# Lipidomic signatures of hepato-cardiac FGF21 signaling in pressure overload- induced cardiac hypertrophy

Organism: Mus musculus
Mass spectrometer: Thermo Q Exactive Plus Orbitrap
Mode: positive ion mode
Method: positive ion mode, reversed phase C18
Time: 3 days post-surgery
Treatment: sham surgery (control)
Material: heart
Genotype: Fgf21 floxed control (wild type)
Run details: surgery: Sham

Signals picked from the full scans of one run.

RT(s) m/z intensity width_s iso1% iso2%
945 1006.878 8.2e6 8 75 -
945 1032.893 6.5e6 8 73 30
945 908.770 4.0e6 6 60 -
945 977.835 3.6e6 8 72 -
945 992.836 2.5e6 10 61 -
945 927.740 2.3e6 8 - -
945 964.807 2.2e6 8 69 -
947 820.739 1.3e7 6 55 -
947 934.785 5.7e6 8 64 -
947 960.801 3.7e6 8 70 -
949 846.755 4.6e7 8 57 16
949 998.814 2.2e7 18 69 -
949 899.770 1.4e7 10 - -
949 1024.831 6.7e6 14 76 -
949 888.802 4.8e6 6 - -
951 898.779 8.1e8 8 54 11
951 872.769 4.0e8 8 60 18
951 968.863 4.7e7 8 68 24
951 940.832 2.8e7 8 66 -
951 942.846 2.5e7 8 62 19
951 982.878 2.0e7 8 70 22
951 914.816 1.8e7 8 63 22
951 956.863 9.9e6 8 63 24
951 940.809 6.4e6 8 - -
951 939.815 5.6e6 8 - -
951 954.847 5.5e6 8 72 21
951 903.740 4.0e6 6 82 27
951 982.852 3.9e6 8 51 15
951 913.795 3.5e6 8 - -
951 928.829 3.4e6 8 53 -
953 922.784 1.8e8 6 65 -
953 896.771 1.1e8 6 60 -
953 948.778 2.1e7 10 85 -
953 992.862 1.4e7 12 70 -
953 964.832 1.1e7 6 66 -
953 1006.878 6.9e6 6 65 -
953 938.817 4.6e6 6 - -
953 897.755 3.9e6 6 - -
953 577.519 3.5e6 10 45 -
953 980.863 3.2e6 14 77 -
